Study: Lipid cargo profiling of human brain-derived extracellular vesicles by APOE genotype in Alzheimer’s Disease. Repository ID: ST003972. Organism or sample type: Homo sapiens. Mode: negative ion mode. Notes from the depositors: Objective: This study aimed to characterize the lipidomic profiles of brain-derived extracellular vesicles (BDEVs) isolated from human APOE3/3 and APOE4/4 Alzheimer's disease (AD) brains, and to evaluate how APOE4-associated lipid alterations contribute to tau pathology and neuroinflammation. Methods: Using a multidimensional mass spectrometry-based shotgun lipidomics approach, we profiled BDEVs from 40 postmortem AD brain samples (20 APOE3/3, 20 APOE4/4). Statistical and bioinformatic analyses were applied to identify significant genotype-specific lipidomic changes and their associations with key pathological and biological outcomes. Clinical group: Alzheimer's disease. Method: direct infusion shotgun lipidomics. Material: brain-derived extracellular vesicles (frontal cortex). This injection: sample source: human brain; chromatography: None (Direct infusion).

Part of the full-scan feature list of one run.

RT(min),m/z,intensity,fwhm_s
1.40,742.499,4.1e4,10
1.40,860.944,4.0e4,17
1.40,701.998,3.4e4,6
1.41,858.626,4.2e4,8
1.41,559.288,3.5e4,8
1.42,692.416,2.5e4,5
1.43,744.484,3.3e4,4
1.46,828.505,5.1e4,15
1.46,709.443,4.9e4,16
1.46,636.390,4.5e4,4
1.46,832.646,4.2e4,6
1.46,821.633,4.1e4,14
1.46,624.353,4.1e4,5
1.46,740.013,4.1e4,5
1.46,793.560,3.9e4,6
1.46,776.438,3.9e4,4
1.46,842.553,3.8e4,12
1.46,669.364,3.8e4,4
1.46,553.189,3.6e4,6
1.46,836.398,3.4e4,6
1.46,580.364,3.1e4,4
1.46,850.649,3.1e4,3
1.46,718.962,3.1e4,3
1.49,898.546,3.3e4,4
1.53,722.515,3.8e4,7
1.53,818.551,3.7e4,10
1.53,558.316,3.4e4,9
1.53,588.332,2.8e4,3
1.53,947.516,3.6e4,4
1.54,592.951,4.4e4,6
1.54,559.288,3.9e4,8
1.54,930.502,2.5e4,5
1.55,690.400,3.1e4,4
1.55,950.535,2.8e4,4
1.56,692.416,4.1e4,7
1.56,678.364,3.8e4,6
1.57,823.568,3.9e4,5
1.57,815.529,3.3e4,12
1.57,648.390,3.2e4,4
1.58,736.488,4.5e4,17
1.59,797.519,3.3e4,5
1.60,701.998,4.9e4,6
1.60,606.379,4.3e4,9
1.60,918.543,4.3e4,7
1.60,709.443,4.2e4,6
1.60,624.353,4.1e4,7
1.60,591.404,4.1e4,5
1.60,919.677,4.0e4,9
1.60,694.360,3.8e4,13
1.60,949.568,3.5e4,6
1.60,793.560,3.5e4,4
1.60,594.380,3.5e4,4
1.60,608.358,3.4e4,6
1.60,723.266,4.7e4,41
1.60,656.512,4.5e4,16
1.60,779.545,4.5e4,12
1.60,729.565,4.2e4,6
1.60,858.551,3.6e4,6
1.60,657.366,3.6e4,9
1.61,654.364,4.6e4,9
1.61,634.374,4.6e4,6
1.61,636.390,4.2e4,13
1.61,886.512,4.1e4,8
1.61,793.505,3.5e4,9
1.61,565.335,3.5e4,7
1.61,654.561,3.3e4,4
1.62,559.954,5.1e4,16
1.62,898.546,4.9e4,29
1.62,692.945,4.9e4,24
1.62,653.494,4.8e4,18
1.62,992.926,4.8e4,27
1.62,664.385,4.2e4,7
1.62,792.939,4.1e4,6
1.62,842.629,3.9e4,5
1.62,799.534,3.8e4,8
1.62,912.570,3.1e4,2
1.63,806.573,5.0e4,3
1.63,727.530,4.8e4,13
1.63,957.792,4.7e4,20
1.63,828.505,3.9e4,4
1.63,765.529,3.6e4,7
1.64,860.534,4.8e4,8
1.64,899.532,4.0e4,5
1.64,880.611,3.8e4,6
1.64,729.529,3.7e4,10
1.64,874.511,3.4e4,3
1.64,727.494,3.4e4,13
1.65,662.369,4.2e4,17
1.67,788.584,5.0e4,6
1.67,732.411,4.9e4,6
1.67,854.557,4.0e4,7
1.67,842.521,3.3e4,4
1.68,851.642,3.3e4,5
1.69,874.584,3.7e4,14
1.69,834.952,3.0e4,5
1.69,558.315,2.8e4,5
1.70,813.586,4.9e4,13
1.70,763.571,4.7e4,9
1.70,867.523,4.6e4,12
1.70,754.577,4.6e4,31
